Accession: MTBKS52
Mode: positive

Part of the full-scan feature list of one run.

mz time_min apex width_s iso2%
215.183 5.32 1.4e1 4 -
191.147 5.34 4.7e1 3 -
133.107 5.34 2.7e1 4 -
993.289 5.35 1.4e1 4 -
186.965 5.37 3.6e1 6 -
139.962 5.38 9.1e0 4 -
139.027 5.38 7.6e0 6 -
112.017 5.39 2.5e1 13 -
835.276 5.40 2.3e1 2 -
143.958 5.40 1.1e1 5 -
139.992 5.41 1.7e1 3 -
169.980 5.41 1.3e1 6 -
171.996 5.41 1.2e1 4 -
114.973 5.43 1.0e1 9 -
149.029 5.44 1.0e1 6 -
111.519 5.44 8.1e0 4 -
128.954 5.45 5.2e1 14 -
171.991 5.45 9.1e0 9 -
659.212 5.47 5.6e1 3 -
720.232 5.47 2.3e1 3 -
115.966 5.47 2.2e1 8 -
741.221 5.47 1.1e1 4 -
159.965 5.49 1.3e1 5 -
143.965 5.49 9.1e0 4 -
126.956 5.50 7.1e0 4 -
100.508 5.50 1.6e1 13 -
829.238 5.50 9.1e0 4 -
112.018 5.51 2.3e1 7 -
833.263 5.51 2.1e1 3 -
111.985 5.51 2.0e1 6 -
771.237 5.53 2.3e1 4 -
671.211 5.53 1.9e1 3 -
236.956 5.53 8.0e0 4 -
102.094 5.54 2.1e1 14 -
100.512 5.54 1.1e1 7 -
159.961 5.55 8.1e0 3 -
595.305 5.56 2.5e1 4 -
110.023 5.56 1.5e1 15 -
158.008 5.57 1.9e1 11 -
835.267 5.57 1.9e1 3 -
110.020 5.57 1.4e1 3 -
145.936 5.58 1.2e1 5 -
114.976 5.58 8.7e0 5 -
154.996 5.60 2.0e1 4 -
100.509 5.60 1.4e1 5 -
102.018 5.61 1.1e1 5 -
111.987 5.62 1.6e1 3 -
112.965 5.62 1.6e1 5 -
128.954 5.64 5.5e1 9 -
660.206 5.64 2.7e1 4 -
201.010 5.64 1.3e1 4 -
156.975 5.65 1.1e1 4 -
117.958 5.65 1.0e1 4 -
143.965 5.65 9.3e0 4 -
159.967 5.66 1.5e1 6 -
139.991 5.66 1.5e1 4 -
155.000 5.67 2.2e1 4 -
117.942 5.67 1.0e1 4 -
186.960 5.67 4.4e1 32 -
110.020 5.68 1.7e1 14 -
303.897 5.68 7.4e0 5 -
241.889 5.69 8.1e0 6 -
567.177 5.70 3.7e1 3 -
111.524 5.70 8.1e0 4 -
130.014 5.72 7.2e0 4 -
186.964 5.73 3.6e1 3 -
772.225 5.73 1.8e1 4 -
115.967 5.73 1.7e1 12 -
390.206 5.75 1.1e1 3 -
213.159 5.76 2.9e1 4 -
213.152 5.77 3.8e1 4 -
102.093 5.77 2.1e1 6 -
100.509 5.78 1.4e1 5 -
158.004 5.81 1.3e1 4 -
145.936 5.82 1.5e1 4 -
185.989 5.82 1.0e1 4 -
114.971 5.83 1.4e1 7 -
112.961 5.84 1.7e1 4 -
171.997 5.85 1.6e1 4 -
111.526 5.85 9.1e0 5 -
111.021 5.86 5.8e1 61 -
227.030 5.86 2.0e1 3 -
169.986 5.87 1.7e1 4 -
831.241 5.89 1.4e1 4 -
329.993 5.89 1.8e1 4 -
121.033 5.89 1.6e1 3 -
117.939 5.89 9.8e0 6 -
184.986 5.89 8.4e0 4 -
139.040 5.90 3.6e1 5 -
171.157 5.90 1.4e1 3 -
128.952 5.92 5.0e1 9 -
139.987 5.92 1.6e1 6 -
110.022 5.92 1.6e1 3 -
1286.279 5.92 1.1e1 4 -
112.018 5.93 3.9e1 16 -
111.984 5.93 2.1e1 3 -
158.005 5.93 1.5e1 6 -
154.995 5.94 2.5e1 5 -
931.858 5.94 9.3e0 3 -
171.999 5.95 1.8e1 5 -
1705.697 5.96 2.5e1 5 -
102.094 5.98 1.5e1 8 -
117.958 5.98 9.3e0 6 -
211.136 6.00 3.2e1 4 -
130.012 6.00 1.0e1 4 -
149.954 6.00 7.1e0 4 -
282.065 6.00 1.3e1 3 -
111.520 6.00 8.3e0 3 -
258.891 6.03 1.0e1 4 -
111.989 6.04 2.4e1 7 -
117.934 6.04 9.1e0 4 -
159.976 6.05 1.5e1 5 -
126.957 6.05 9.1e0 4 -
659.212 6.06 2.2e1 5 -
700.208 6.06 1.9e1 6 -
660.201 6.06 1.1e1 4 -
182.981 6.08 1.6e1 6 -
145.930 6.08 1.2e1 6 -
115.968 6.11 2.1e1 9 -
159.970 6.11 1.2e1 7 -
139.996 6.11 9.1e0 3 -
158.007 6.12 1.7e1 5 -
117.939 6.12 1.1e1 5 -
689.219 6.13 5.0e1 5 -
112.521 6.14 9.1e0 5 -
112.961 6.16 1.5e1 3 -
258.896 6.19 9.1e0 4 -
112.966 6.20 1.5e1 2 -
186.964 6.22 3.9e1 7 -
155.008 6.23 1.5e1 3 -
201.016 6.23 1.2e1 9 -
110.020 6.26 2.7e1 19 -
115.967 6.27 1.9e1 4 -
102.093 6.28 2.2e1 21 -
156.974 6.28 1.4e1 5 -
139.991 6.30 1.0e1 5 -
112.956 6.30 1.0e1 4 -
111.522 6.31 1.1e1 8 -
172.001 6.32 1.0e1 3 -
111.981 6.33 2.5e1 4 -
197.157 6.33 9.1e0 3 -
169.981 6.34 2.0e1 12 -
142.964 6.34 8.1e0 6 -
155.000 6.35 1.9e1 6 -
1461.652 6.35 1.5e1 4 -
613.161 6.35 1.3e1 5 -
158.006 6.36 2.0e1 6 -
669.188 6.36 1.7e1 6 -
100.510 6.36 1.6e1 22 -
111.986 6.38 2.6e1 4 -
115.967 6.38 1.9e1 3 -
145.933 6.38 1.7e1 10 -
139.993 6.38 1.0e1 6 -
547.301 6.39 1.6e1 4 -
130.006 6.39 9.1e0 7 -
111.518 6.39 8.1e0 6 -
128.954 6.40 5.6e1 12 -
112.962 6.41 1.4e1 4 -
185.996 6.43 1.0e1 3 -
113.021 6.43 8.1e0 3 -
186.959 6.44 4.7e1 6 -
255.216 6.44 1.4e1 5 -
111.987 6.44 2.3e1 8 -
171.997 6.46 1.6e1 5 -
143.964 6.46 1.1e1 3 -
130.012 6.47 1.4e1 4 -
182.983 6.47 1.3e1 3 -
100.512 6.49 2.0e1 15 -
149.955 6.49 8.1e0 7 -
155.000 6.49 2.2e1 4 -
115.966 6.50 1.9e1 5 -
111.520 6.50 7.9e0 9 -
159.965 6.51 1.3e1 5 -
139.998 6.52 7.6e0 6 -
117.940 6.54 1.0e1 3 -
201.010 6.55 1.3e1 7 -
158.000 6.55 1.3e1 6 -
258.892 6.55 1.6e1 6 -
112.963 6.56 1.8e1 8 -
115.971 6.56 1.7e1 4 -
114.972 6.58 1.5e1 9 -
115.966 6.59 1.9e1 4 -
139.990 6.59 1.8e1 9 -
241.892 6.59 1.6e1 4 -
159.974 6.59 1.5e1 4 -
117.935 6.59 8.1e0 6 -
186.963 6.60 4.4e1 3 -
154.996 6.60 2.7e1 9 -
185.985 6.61 1.1e1 9 -
149.956 6.61 8.1e0 5 -
186.959 6.66 4.9e1 3 -
158.004 6.66 1.3e1 5 -
169.981 6.68 1.8e1 7 -
145.930 6.68 1.6e1 3 -
159.971 6.69 1.0e1 5 -
140.998 6.69 9.0e0 5 -
102.094 6.71 2.0e1 9 -
115.969 6.71 1.9e1 2 -
158.008 6.73 1.8e1 7 -
112.018 6.74 3.9e1 24 -
